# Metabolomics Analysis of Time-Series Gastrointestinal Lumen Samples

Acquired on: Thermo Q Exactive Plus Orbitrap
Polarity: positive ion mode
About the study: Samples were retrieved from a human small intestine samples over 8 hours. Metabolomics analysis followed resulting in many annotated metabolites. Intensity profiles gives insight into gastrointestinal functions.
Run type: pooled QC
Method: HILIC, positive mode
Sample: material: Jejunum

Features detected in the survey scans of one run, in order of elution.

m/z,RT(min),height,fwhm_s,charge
268.105,6.65,1.1e6,3,1
77.039,6.66,1.5e6,4,-
145.134,6.66,5.9e5,3,-
252.035,6.66,5.7e5,4,-
442.267,6.66,4.4e5,4,1
274.017,6.66,3.1e5,5,-
290.087,6.66,3.0e5,3,-
88.112,6.66,6.0e5,7,-
665.379,6.66,4.7e5,3,1
146.118,6.66,2.7e5,5,-
209.104,6.66,2.5e5,2,-
194.082,6.67,3.2e5,3,-
150.113,6.69,1.7e6,3,1
237.088,6.69,6.1e5,3,-
555.295,6.69,4.1e5,1,-
573.305,6.69,4.1e5,2,-
336.193,6.69,3.3e5,3,-
100.112,6.69,3.3e5,17,-
170.097,6.69,2.4e5,58,-
316.224,6.70,7.1e5,3,1
413.277,6.70,6.0e5,4,1
60.045,6.70,5.6e5,2,-
435.259,6.70,4.0e5,4,1
542.291,6.70,2.3e5,2,-
77.039,6.72,1.4e6,2,1
72.081,6.72,4.0e5,22,-
214.036,6.72,4.3e5,6,-
214.102,6.73,9.1e5,12,-
380.219,6.73,2.3e5,2,-
230.187,6.74,9.0e5,3,1
438.261,6.74,2.3e5,3,-
118.065,6.75,2.5e6,6,-
60.045,6.75,5.5e5,4,-
171.113,6.75,2.7e5,3,-
88.076,6.76,2.5e6,3,-
113.108,6.76,1.7e6,3,-
77.039,6.76,1.5e6,4,-
102.128,6.76,1.3e6,4,-
88.112,6.76,6.2e5,4,-
214.147,6.76,6.1e5,15,-
302.208,6.76,5.0e5,3,1
116.107,6.76,4.0e5,11,-
324.190,6.76,2.5e5,3,-
496.328,6.77,6.3e5,3,1
83.061,6.77,9.7e5,7,-
329.151,6.77,5.0e5,4,1
265.156,6.78,2.3e6,3,1
304.167,6.78,2.8e5,3,1
102.128,6.79,1.4e6,2,-
450.177,6.79,4.6e5,3,1
118.087,6.80,2.1e6,2,-
88.112,6.80,5.9e5,1,-
253.153,6.80,5.4e5,3,-
72.081,6.80,4.9e5,5,1
214.030,6.80,4.4e5,5,-
113.108,6.80,1.8e6,3,-
160.134,6.80,1.6e6,7,1
275.209,6.80,3.8e5,3,-
289.224,6.80,3.3e5,3,-
77.039,6.81,1.5e6,3,-
679.385,6.81,7.4e5,2,1
259.148,6.81,7.3e5,29,-
88.112,6.81,5.7e5,3,1
60.045,6.81,4.6e5,4,-
139.123,6.82,1.7e6,17,-
214.146,6.82,5.8e5,7,-
72.081,6.82,5.4e5,2,-
100.112,6.82,3.9e5,7,-
368.162,6.82,3.7e5,3,1
504.209,6.82,2.5e5,4,-
174.113,6.82,2.4e5,7,-
102.128,6.83,1.4e6,3,-
116.107,6.83,4.3e5,3,-
118.087,6.84,2.3e6,5,-
113.108,6.84,1.9e6,3,-
214.150,6.84,4.4e5,3,-
511.376,6.84,6.2e5,2,1
414.177,6.84,5.8e5,2,-
556.349,6.84,4.1e5,2,-
284.135,6.84,3.4e5,1,-
80.948,6.84,2.8e5,3,-
495.381,6.84,2.7e5,3,1
118.065,6.85,2.2e6,4,-
354.119,6.85,9.5e5,3,1
399.177,6.85,8.6e5,2,-
513.301,6.85,7.4e5,2,1
122.097,6.85,6.3e5,14,-
369.119,6.85,3.2e5,3,-
393.224,6.85,3.1e5,2,-
177.055,6.85,2.9e5,3,-
256.104,6.85,2.5e5,2,-
162.055,6.86,1.1e6,3,1
336.193,6.86,2.6e5,2,-
302.208,6.86,2.9e5,2,-
295.166,6.87,2.0e6,3,1
83.061,6.87,7.7e5,2,-
214.071,6.87,2.6e5,37,-
79.021,6.88,2.4e5,47,-
118.066,6.89,1.9e6,3,-
713.069,6.89,3.6e5,4,1
711.072,6.89,3.2e5,4,1
145.109,6.90,3.1e5,4,-
102.128,6.91,1.4e6,2,-
214.033,6.91,5.4e5,22,-
300.156,6.92,3.1e5,3,-
279.138,6.92,2.9e5,3,-
336.193,6.92,2.3e5,3,-
84.911,6.93,4.7e5,4,-
345.214,6.93,2.9e5,2,-
511.285,6.93,2.5e5,2,1
393.213,6.93,2.5e5,2,-
450.177,6.94,1.7e6,2,1
399.177,6.94,1.2e6,2,1
115.123,6.94,8.3e5,18,-
400.092,6.94,4.0e5,2,-
359.230,6.94,2.4e5,2,-
352.163,6.94,7.2e5,2,1
414.177,6.94,5.3e5,2,-
511.376,6.94,4.6e5,2,1
102.128,6.95,1.5e6,5,-
657.434,6.95,4.5e5,3,1
606.424,6.95,2.9e5,3,1
629.403,6.96,1.1e6,2,1
450.323,6.96,3.9e5,3,1
101.079,6.96,3.8e5,8,-
249.062,6.96,2.7e5,3,-
612.376,6.96,2.4e5,2,1
88.076,6.97,2.5e6,5,-
113.108,6.97,1.8e6,4,-
634.358,6.97,8.5e5,3,1
432.312,6.97,6.2e5,2,1
414.301,6.97,5.5e5,2,1
816.467,6.97,3.3e5,2,-
431.385,6.97,2.4e5,7,-
409.188,6.97,1.4e6,2,1
360.193,6.97,8.3e5,6,1
160.097,6.97,6.0e5,3,-
146.060,6.97,5.4e5,3,-
243.054,6.97,4.6e5,3,-
159.092,6.97,3.7e5,3,-
211.135,6.97,3.0e5,3,-
206.095,6.97,2.3e5,3,-
144.081,6.97,2.3e5,3,-
227.080,6.98,1.4e6,3,1
417.238,6.98,1.2e6,2,1
196.122,6.98,1.0e6,2,1
194.109,6.98,8.9e5,3,-
214.036,6.98,3.6e5,2,-
416.232,6.98,3.3e5,2,-
251.104,6.98,3.0e5,2,-
279.107,6.98,2.2e5,2,-
114.092,6.99,9.5e5,9,1
235.130,6.99,8.7e5,2,-
143.082,6.99,5.9e5,3,-
285.122,6.99,3.9e5,5,1
376.101,6.99,2.7e5,4,-
316.224,6.99,2.7e5,3,-
103.055,7.00,2.3e6,3,1
131.050,7.00,5.8e5,3,-
149.060,7.00,5.1e5,3,-
326.208,7.00,4.4e5,6,1
302.151,7.00,4.2e5,4,1
91.054,7.00,3.6e5,3,-
107.049,7.00,3.2e5,3,-
167.084,7.00,2.7e5,3,-
786.474,7.00,2.5e5,1,-
210.051,7.00,2.4e5,3,-
381.212,7.00,2.4e5,2,-
88.076,7.01,2.4e6,8,-
173.131,7.01,2.4e6,3,-
402.201,7.01,1.5e6,2,1
75.100,7.01,1.3e6,2,-
127.125,7.01,9.1e5,3,-
438.272,7.01,5.6e5,3,1
359.230,7.01,5.3e5,3,-
425.276,7.01,4.2e5,5,-
424.257,7.01,3.0e5,3,-
631.397,7.01,2.8e5,2,-
332.219,7.01,7.6e5,3,1
354.201,7.01,3.7e5,2,-
74.095,7.01,3.4e5,2,-
181.098,7.01,2.8e5,3,-
244.094,7.02,1.7e6,2,1
112.051,7.02,1.5e6,2,-
385.246,7.02,5.0e5,3,-
266.076,7.02,3.7e5,2,-
399.177,7.02,2.3e5,2,-
115.123,7.03,1.0e6,6,-
418.175,7.03,6.1e5,4,1
370.175,7.03,2.4e5,2,-
301.096,7.03,2.2e5,1,-
282.050,7.04,9.6e5,2,-
163.133,7.04,9.2e5,17,-
226.156,7.04,6.2e5,2,-
273.049,7.04,3.9e5,2,-
112.896,7.04,8.6e5,2,-
292.175,7.04,5.3e5,2,2
241.998,7.04,2.9e5,2,-
152.071,7.05,1.7e6,3,1
280.819,7.05,3.2e5,8,-
240.124,7.05,2.9e5,3,-
102.128,7.06,1.7e6,10,-
190.027,7.06,2.4e5,3,-
542.733,7.08,8.2e5,3,-
458.771,7.08,8.2e5,4,-
100.112,7.08,5.5e5,23,1
374.809,7.08,4.6e5,4,-
460.769,7.08,3.2e5,4,-
712.654,7.08,2.4e5,3,-
206.887,7.08,1.4e6,4,-
292.846,7.08,7.6e5,4,-
156.043,7.08,7.2e5,4,-
124.923,7.08,6.4e5,3,-
544.731,7.08,4.1e5,3,-
626.694,7.08,3.2e5,3,-
208.885,7.08,3.0e5,4,-
189.053,7.08,2.5e5,5,-
710.655,7.08,2.4e5,3,-
252.046,7.09,2.2e6,5,1
214.145,7.10,4.5e5,2,-
249.128,7.11,4.5e5,4,-
291.976,7.12,5.2e5,3,-
375.937,7.12,4.8e5,2,-
377.065,7.12,3.4e5,2,-
302.208,7.12,2.8e5,5,-
459.899,7.12,2.3e5,2,-
645.339,7.13,1.9e6,5,1
141.159,7.13,1.4e6,2,-
95.153,7.13,3.6e5,3,-
603.374,7.13,2.2e5,2,-
88.076,7.14,2.3e6,2,-
115.123,7.14,1.1e6,7,-
218.077,7.14,9.9e5,3,-
683.295,7.16,1.1e6,5,1
122.064,7.16,2.5e5,3,-
182.058,7.16,5.8e5,2,-
67.485,7.16,3.0e5,5,-
112.896,7.17,5.3e5,3,-
88.076,7.18,2.4e6,6,-
488.309,7.18,2.6e5,2,-
660.884,7.19,3.8e5,2,2
118.065,7.20,2.0e6,5,-
405.218,7.20,3.2e5,2,-
629.365,7.20,2.6e5,5,1
102.128,7.21,1.7e6,5,-
77.039,7.21,1.4e6,32,-
143.155,7.21,5.3e5,21,-
228.087,7.21,4.6e5,3,-
767.352,7.21,2.3e5,2,1
141.001,7.22,2.1e6,17,-
115.123,7.22,1.5e6,5,-
72.081,7.22,7.9e5,8,-
214.145,7.22,5.1e5,5,-
295.166,7.22,3.3e5,2,-
116.107,7.24,9.7e5,25,-
88.112,7.25,6.1e5,13,1
214.031,7.26,4.7e5,7,-
206.136,7.27,4.4e5,3,-
85.029,7.27,3.8e5,3,-
74.108,7.27,3.2e5,7,-
74.094,7.27,3.2e5,11,-
102.128,7.28,1.6e6,7,-
130.087,7.28,1.3e6,3,-
260.152,7.28,2.3e5,41,-
115.123,7.29,1.6e6,5,-
185.196,7.29,1.1e6,4,-
96.159,7.29,9.4e5,2,-
176.140,7.29,8.2e5,4,-
128.140,7.29,6.1e5,3,-
140.069,7.29,3.9e5,3,-
244.223,7.29,2.6e5,2,-
66.116,7.29,2.5e5,2,-
165.099,7.29,2.4e5,3,-
126.137,7.30,1.3e6,3,-
236.150,7.30,7.5e5,3,-
176.066,7.30,5.5e5,5,-
214.034,7.30,5.0e5,22,-
149.125,7.30,4.8e5,3,-
64.103,7.30,3.5e5,3,-
251.137,7.30,3.4e5,5,-
72.081,7.31,8.2e5,8,-
143.155,7.31,5.8e5,5,-
69.070,7.31,2.8e5,2,-
204.087,7.31,2.7e5,9,-
141.159,7.32,1.4e6,3,-
244.080,7.32,8.6e5,4,1
95.153,7.32,5.4e5,3,-
260.054,7.32,4.7e5,5,-
277.090,7.32,3.3e5,3,-
196.024,7.32,3.0e5,4,-
118.065,7.32,2.1e6,15,-
186.129,7.32,2.4e5,4,-
214.145,7.33,4.4e5,7,-
306.082,7.34,6.5e5,2,-
322.056,7.34,5.2e5,2,-
456.283,7.34,4.1e5,2,-
238.108,7.34,4.1e5,3,-
479.299,7.34,3.6e5,6,1
319.141,7.34,2.8e5,2,-
478.265,7.34,2.6e5,2,-
267.156,7.34,2.4e5,8,-
284.100,7.35,1.1e6,2,-
152.057,7.35,4.6e5,2,-
74.108,7.35,3.3e5,7,-
622.340,7.35,3.1e5,2,2
611.349,7.35,2.8e5,2,-
514.325,7.35,2.4e5,2,-
62.060,7.37,1.9e6,2,-
347.096,7.37,2.6e5,4,-
102.128,7.38,1.7e6,5,-
396.214,7.38,2.5e5,2,-
330.167,7.38,2.3e5,3,-
88.076,7.39,2.3e6,11,-
237.124,7.39,8.4e5,3,1
72.081,7.39,8.3e5,4,-
224.114,7.39,6.4e5,3,1
249.128,7.39,3.2e5,3,-
246.096,7.40,8.5e5,3,1
281.151,7.40,7.8e5,3,1
129.122,7.41,2.2e6,3,1
255.135,7.41,4.5e5,3,-
277.117,7.41,3.0e5,2,-
112.095,7.42,4.2e5,6,-
74.108,7.44,3.6e5,5,-
145.170,7.45,7.6e5,20,-
240.124,7.45,4.5e5,3,1
220.097,7.45,3.6e5,3,1
72.081,7.47,8.6e5,3,-
115.123,7.47,1.8e6,10,-
102.128,7.47,1.7e6,4,-
88.112,7.47,6.9e5,9,-
212.129,7.47,2.5e5,5,-
87.092,7.49,3.2e5,43,-
366.156,7.49,3.1e5,3,1
115.123,7.50,1.7e6,2,-
217.155,7.50,1.6e6,3,1
347.096,7.50,5.2e5,3,1
282.121,7.51,1.5e6,3,1
72.081,7.51,8.6e5,6,-
244.112,7.52,4.0e5,3,-
141.001,7.53,1.9e6,16,-
295.166,7.53,6.3e5,2,1
194.023,7.53,4.0e5,3,-
133.032,7.54,8.2e5,3,-
276.135,7.54,4.9e5,2,-
529.296,7.54,2.5e5,2,-
104.053,7.54,2.5e5,3,-
118.065,7.54,1.9e6,4,-
139.052,7.54,7.0e5,2,-
176.011,7.54,5.3e5,2,-
196.109,7.54,5.1e5,3,-
157.103,7.54,4.5e5,2,-
202.073,7.54,4.0e5,3,-
200.989,7.54,3.2e5,2,-
116.047,7.54,3.1e5,3,-
94.065,7.54,2.9e5,3,-
623.378,7.54,2.8e5,3,-
112.103,7.54,2.3e5,3,-
141.082,7.55,4.8e5,3,-
267.135,7.57,2.5e5,2,-
407.117,7.57,2.4e5,4,-
237.124,7.57,8.1e5,2,1
279.135,7.58,3.4e5,11,-
88.076,7.59,2.3e6,11,-
70.065,7.61,1.1e6,10,-
145.170,7.61,8.3e5,12,-
86.060,7.61,3.9e5,3,-
102.128,7.61,1.6e6,5,-
118.065,7.61,1.6e6,5,-
317.085,7.61,9.4e5,3,1
311.122,7.61,4.0e5,3,-
236.150,7.62,1.0e6,3,1
255.098,7.62,5.2e5,3,-
330.203,7.62,4.2e5,3,1
187.108,7.63,6.0e5,3,-
88.112,7.64,6.8e5,9,-
117.139,7.64,6.3e5,29,-
244.080,7.65,7.5e5,14,-
357.139,7.65,2.4e5,3,-
194.118,7.66,2.0e6,17,-
223.108,7.66,6.2e5,2,-
102.128,7.68,1.6e6,4,-
203.064,7.68,2.5e5,10,-
74.108,7.68,3.9e5,5,-
267.135,7.68,3.0e5,3,-
70.065,7.69,1.7e6,5,-
293.058,7.70,2.5e6,3,1
315.040,7.70,5.8e5,2,-
72.081,7.71,1.0e6,7,-
117.139,7.71,9.5e5,4,-
114.092,7.71,8.9e5,15,-
219.027,7.71,7.8e5,11,1
88.112,7.71,7.0e5,5,-
180.087,7.71,4.1e5,11,-
246.096,7.72,1.3e6,3,1
383.117,7.72,5.8e5,10,1
156.150,7.72,4.6e5,43,-
74.085,7.72,4.2e5,6,-
214.032,7.72,4.0e5,8,1
145.170,7.72,9.9e5,4,-
